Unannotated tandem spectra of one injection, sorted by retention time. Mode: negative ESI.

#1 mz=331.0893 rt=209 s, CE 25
peak(167.021, 29); peak(202.050, 7); peak(202.079, 100); peak(202.101, 8); peak(202.108, 3); peak(202.114, 3); peak(202.888, 2)

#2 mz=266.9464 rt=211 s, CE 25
peak(121.999, 3); peak(165.005, 10); peak(202.031, 5); peak(202.079, 100); peak(202.101, 9); peak(202.114, 3); peak(248.936, 5)

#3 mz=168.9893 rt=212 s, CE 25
peak(148.124, 4); peak(150.127, 5); peak(168.989, 100)

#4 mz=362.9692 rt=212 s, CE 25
peak(118.992, 4); peak(168.989, 13); peak(202.032, 3); peak(202.045, 4); peak(202.050, 8); peak(202.079, 100); peak(202.101, 11); peak(202.886, 2)
peak(318.980, 12)

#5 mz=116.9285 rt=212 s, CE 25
peak(73.029, 10); peak(99.925, 48); peak(116.928, 100)

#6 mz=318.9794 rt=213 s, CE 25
peak(118.992, 17); peak(168.989, 44); peak(201.071, 2); peak(202.079, 100); peak(202.096, 13); peak(202.101, 9); peak(202.107, 6); peak(318.980, 35)

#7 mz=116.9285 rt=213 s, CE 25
peak(73.029, 10); peak(99.925, 56); peak(100.926, 11); peak(116.928, 100)

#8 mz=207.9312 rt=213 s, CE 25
peak(101.941, 5); peak(145.931, 2); peak(150.939, 2); peak(150.962, 2); peak(202.044, 5); peak(202.050, 7); peak(202.079, 100); peak(202.101, 10)
peak(202.888, 4)

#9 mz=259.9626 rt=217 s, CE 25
peak(99.961, 8); peak(100.933, 5); peak(115.956, 3); peak(142.944, 15); peak(143.951, 10); peak(158.939, 2); peak(171.946, 7); peak(186.933, 9)
peak(187.941, 3); peak(202.050, 8); peak(202.079, 100); peak(202.101, 10); peak(215.936, 8); peak(259.963, 4)

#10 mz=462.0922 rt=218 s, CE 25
peak(96.960, 7); peak(202.044, 7); peak(202.050, 7); peak(202.079, 100); peak(202.101, 11); peak(202.107, 4); peak(202.119, 3); peak(202.887, 2)
peak(259.013, 11); peak(462.092, 2)

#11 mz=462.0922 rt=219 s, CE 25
peak(96.960, 5); peak(150.939, 2); peak(202.044, 5); peak(202.050, 7); peak(202.079, 100); peak(202.101, 10); peak(202.108, 4); peak(259.014, 6)

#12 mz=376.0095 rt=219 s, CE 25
peak(155.952, 2); peak(202.044, 6); peak(202.050, 5); peak(202.079, 100); peak(202.101, 9); peak(202.107, 5); peak(227.936, 21); peak(228.944, 2)
peak(301.973, 6); peak(376.010, 2)

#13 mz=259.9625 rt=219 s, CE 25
peak(100.933, 6); peak(142.944, 10); peak(143.951, 2); peak(171.946, 2); peak(186.934, 4); peak(202.079, 100); peak(202.101, 10); peak(202.107, 5)
peak(202.888, 2); peak(215.936, 3)

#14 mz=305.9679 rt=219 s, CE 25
peak(186.933, 4); peak(202.044, 4); peak(202.050, 9); peak(202.079, 100); peak(202.101, 10); peak(215.937, 5); peak(259.963, 6)

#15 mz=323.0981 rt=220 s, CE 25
peak(202.044, 4); peak(202.079, 100); peak(202.101, 10)

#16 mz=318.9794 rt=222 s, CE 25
peak(118.992, 17); peak(168.989, 43); peak(202.044, 6); peak(202.079, 100); peak(202.101, 11); peak(202.107, 6); peak(202.119, 2); peak(202.887, 2)
peak(318.980, 33)

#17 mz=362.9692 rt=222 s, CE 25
peak(118.992, 5); peak(168.989, 18); peak(202.039, 3); peak(202.043, 4); peak(202.079, 100); peak(202.101, 11); peak(202.108, 5); peak(202.887, 3)
peak(318.980, 16)

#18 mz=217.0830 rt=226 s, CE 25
peak(101.072, 2); peak(128.035, 3); peak(199.073, 2); peak(201.070, 2); peak(202.079, 100); peak(202.101, 11); peak(202.107, 5); peak(202.119, 3)
peak(217.083, 3)

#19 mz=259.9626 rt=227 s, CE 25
peak(99.961, 6); peak(100.933, 4); peak(141.935, 2); peak(142.943, 15); peak(143.951, 8); peak(171.946, 5); peak(186.934, 9); peak(202.079, 100)
peak(202.101, 8); peak(202.108, 5); peak(202.888, 3); peak(213.957, 3); peak(215.936, 9); peak(259.963, 2)

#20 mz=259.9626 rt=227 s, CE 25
peak(99.961, 3); peak(100.933, 12); peak(142.944, 9); peak(143.951, 4); peak(150.939, 2); peak(171.947, 3); peak(173.871, 3); peak(186.933, 8)
peak(202.079, 100); peak(202.101, 9); peak(202.108, 5); peak(215.937, 2)

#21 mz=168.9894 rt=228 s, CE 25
peak(56.952, 3); peak(112.113, 4); peak(154.119, 4); peak(168.989, 100)

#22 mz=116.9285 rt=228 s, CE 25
peak(73.029, 7); peak(99.925, 51); peak(100.926, 9); peak(116.928, 100)

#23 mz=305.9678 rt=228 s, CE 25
peak(143.951, 2); peak(150.936, 2); peak(158.939, 2); peak(171.947, 2); peak(186.934, 3); peak(202.038, 3); peak(202.050, 7); peak(202.079, 100)
peak(202.101, 10); peak(202.107, 4); peak(215.936, 5); peak(259.963, 7)

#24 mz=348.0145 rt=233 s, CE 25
peak(157.967, 2); peak(158.939, 4); peak(202.044, 5); peak(202.079, 100); peak(202.101, 11); peak(202.107, 5); peak(229.952, 6); peak(273.978, 9)

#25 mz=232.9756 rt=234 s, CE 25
peak(100.933, 12); peak(142.980, 3); peak(160.918, 5); peak(188.986, 9); peak(202.044, 7); peak(202.079, 100); peak(202.101, 10); peak(202.107, 6)
peak(202.119, 3); peak(202.887, 3)

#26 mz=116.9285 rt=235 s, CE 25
peak(73.029, 9); peak(99.008, 1); peak(99.925, 52); peak(116.928, 100)

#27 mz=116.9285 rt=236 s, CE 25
peak(73.029, 9); peak(99.925, 55); peak(100.926, 11); peak(116.928, 100)

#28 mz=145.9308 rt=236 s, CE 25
peak(85.077, 36); peak(92.949, 38); peak(96.084, 34); peak(100.934, 44); peak(101.061, 100); peak(102.056, 69); peak(108.012, 39); peak(115.930, 42)
peak(120.914, 38)

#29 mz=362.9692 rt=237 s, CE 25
peak(118.992, 7); peak(168.989, 17); peak(202.044, 5); peak(202.079, 100); peak(202.101, 12); peak(202.107, 4); peak(273.031, 2); peak(318.980, 14)

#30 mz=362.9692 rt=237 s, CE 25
peak(118.992, 4); peak(150.937, 3); peak(168.989, 9); peak(202.044, 5); peak(202.050, 7); peak(202.079, 100); peak(202.101, 9); peak(202.107, 5)
peak(202.120, 2); peak(318.980, 9)

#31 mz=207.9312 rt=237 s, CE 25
peak(101.941, 3); peak(117.936, 3); peak(145.931, 2); peak(202.043, 7); peak(202.079, 100); peak(202.101, 10); peak(202.107, 5); peak(202.888, 2)

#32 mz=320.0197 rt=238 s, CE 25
peak(118.992, 7); peak(168.989, 20); peak(202.051, 6); peak(202.079, 100); peak(202.101, 9); peak(202.108, 4); peak(215.973, 2); peak(275.994, 4)
peak(320.020, 2)

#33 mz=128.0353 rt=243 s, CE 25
peak(60.324, 4); peak(63.392, 4); peak(63.778, 4); peak(68.407, 5); peak(84.996, 6); peak(97.172, 4); peak(99.531, 4); peak(125.416, 4)
peak(128.035, 100)

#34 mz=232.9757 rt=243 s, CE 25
peak(100.933, 8); peak(106.943, 3); peak(142.980, 3); peak(160.918, 3); peak(188.986, 5); peak(201.071, 2); peak(202.079, 100); peak(202.101, 11)
peak(202.114, 4); peak(202.888, 3)

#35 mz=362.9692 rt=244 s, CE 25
peak(118.992, 4); peak(168.989, 13); peak(202.043, 6); peak(202.079, 100); peak(202.101, 11); peak(202.108, 4); peak(318.980, 12)

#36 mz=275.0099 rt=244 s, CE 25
peak(150.942, 2); peak(186.022, 11); peak(201.071, 2); peak(202.079, 100); peak(202.101, 11); peak(202.107, 5); peak(202.887, 2); peak(230.012, 4)

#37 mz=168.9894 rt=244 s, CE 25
peak(58.981, 4); peak(103.075, 5); peak(108.994, 4); peak(141.936, 5); peak(168.989, 100)

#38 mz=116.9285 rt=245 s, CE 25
peak(73.029, 8); peak(99.925, 52); peak(100.926, 11); peak(116.928, 100)

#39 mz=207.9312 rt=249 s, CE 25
peak(87.925, 3); peak(101.941, 6); peak(117.936, 4); peak(145.931, 3); peak(201.070, 2); peak(202.079, 100); peak(202.101, 10); peak(202.108, 4)

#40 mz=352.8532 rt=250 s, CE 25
peak(102.948, 4); peak(146.939, 5); peak(174.879, 2); peak(202.039, 2); peak(202.043, 2); peak(202.050, 7); peak(202.079, 100); peak(202.101, 10)
peak(202.108, 4); peak(202.113, 2); peak(202.889, 3); peak(218.869, 2)

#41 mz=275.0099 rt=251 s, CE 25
peak(101.941, 2); peak(145.931, 3); peak(150.936, 2); peak(186.022, 2); peak(202.079, 100); peak(202.101, 11); peak(202.107, 5); peak(202.888, 4)

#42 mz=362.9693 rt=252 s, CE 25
peak(118.992, 4); peak(168.989, 18); peak(202.050, 7); peak(202.079, 100); peak(202.101, 10); peak(202.888, 4); peak(318.980, 17)

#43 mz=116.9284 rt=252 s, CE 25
peak(73.029, 6); peak(99.925, 55); peak(116.928, 100)

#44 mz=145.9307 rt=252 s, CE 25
peak(83.050, 41); peak(100.933, 43); peak(101.024, 100); peak(101.061, 61); peak(116.949, 36); peak(124.081, 32)

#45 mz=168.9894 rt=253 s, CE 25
peak(73.295, 4); peak(92.549, 4); peak(120.897, 4); peak(149.638, 6); peak(168.989, 100)

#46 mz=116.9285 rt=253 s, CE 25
peak(73.029, 7); peak(99.008, 1); peak(99.925, 51); peak(100.926, 10); peak(116.928, 100)

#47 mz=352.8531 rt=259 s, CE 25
peak(102.948, 5); peak(146.938, 9); peak(174.879, 3); peak(190.929, 3); peak(202.050, 7); peak(202.079, 100); peak(202.101, 10); peak(202.107, 4)
peak(202.887, 3); peak(218.869, 3)

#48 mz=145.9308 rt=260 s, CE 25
peak(83.050, 39); peak(100.933, 62); peak(101.024, 100); peak(102.056, 35); peak(104.952, 25); peak(123.981, 30); peak(132.985, 33)

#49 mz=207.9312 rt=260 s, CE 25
peak(101.941, 9); peak(117.936, 6); peak(145.931, 6); peak(150.930, 2); peak(150.939, 3); peak(201.071, 3); peak(202.050, 8); peak(202.079, 100)
peak(202.101, 10); peak(202.114, 3)

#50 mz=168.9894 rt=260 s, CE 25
peak(57.157, 4); peak(59.826, 5); peak(85.457, 4); peak(115.815, 4); peak(162.899, 4); peak(168.989, 100)

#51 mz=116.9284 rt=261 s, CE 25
peak(73.029, 15); peak(99.008, 1); peak(99.925, 50); peak(116.928, 100)

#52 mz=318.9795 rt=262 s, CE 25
peak(118.992, 20); peak(168.989, 53); peak(202.045, 4); peak(202.050, 10); peak(202.079, 100); peak(202.101, 11); peak(202.115, 3); peak(318.980, 31)

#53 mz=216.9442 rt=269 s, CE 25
peak(116.928, 6); peak(128.964, 10); peak(172.954, 14); peak(199.851, 3); peak(202.050, 8); peak(202.079, 100); peak(202.101, 11); peak(202.888, 3)

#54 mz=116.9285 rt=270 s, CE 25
peak(73.029, 77); peak(99.008, 7); peak(99.925, 49); peak(116.928, 100)

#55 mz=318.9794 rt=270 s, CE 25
peak(118.992, 18); peak(150.940, 3); peak(168.989, 45); peak(202.079, 100); peak(202.096, 13); peak(202.101, 10); peak(202.108, 6); peak(318.980, 31)

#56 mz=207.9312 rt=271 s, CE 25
peak(101.941, 7); peak(117.936, 4); peak(145.931, 5); peak(202.079, 100); peak(202.101, 10); peak(202.107, 5); peak(202.888, 2)

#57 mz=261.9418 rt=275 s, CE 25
peak(99.925, 4); peak(101.941, 2); peak(103.920, 4); peak(117.936, 8); peak(172.954, 20); peak(173.871, 4); peak(189.957, 9); peak(191.882, 4)
peak(202.050, 10); peak(202.079, 100); peak(202.101, 10); peak(202.887, 3); peak(216.944, 13)

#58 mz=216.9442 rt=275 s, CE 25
peak(116.928, 7); peak(128.964, 13); peak(172.954, 20); peak(199.851, 3); peak(202.045, 5); peak(202.079, 100); peak(202.101, 11)

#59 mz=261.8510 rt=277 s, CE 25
peak(99.925, 4); peak(117.936, 9); peak(145.931, 3); peak(172.954, 22); peak(173.871, 6); peak(189.957, 11); peak(191.882, 6); peak(202.038, 4)
peak(202.050, 9); peak(202.079, 100); peak(202.101, 10); peak(202.114, 4); peak(202.887, 3); peak(216.944, 18)

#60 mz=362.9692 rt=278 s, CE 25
peak(118.992, 6); peak(168.989, 17); peak(202.050, 10); peak(202.079, 100); peak(202.101, 10); peak(202.114, 3); peak(318.980, 13)

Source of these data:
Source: Homo sapiens
Mass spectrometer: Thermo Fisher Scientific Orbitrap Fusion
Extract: methanol
Clinical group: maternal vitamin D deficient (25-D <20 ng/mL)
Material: infant stool
This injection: vitamin d status: Low; sample source: Infant Stool MS Ionization; chromatography: Reversed phase; Phenomenex Luna C18 (100 mm x 1 mm, 3-micron, 100 angstrom Pore)
Project: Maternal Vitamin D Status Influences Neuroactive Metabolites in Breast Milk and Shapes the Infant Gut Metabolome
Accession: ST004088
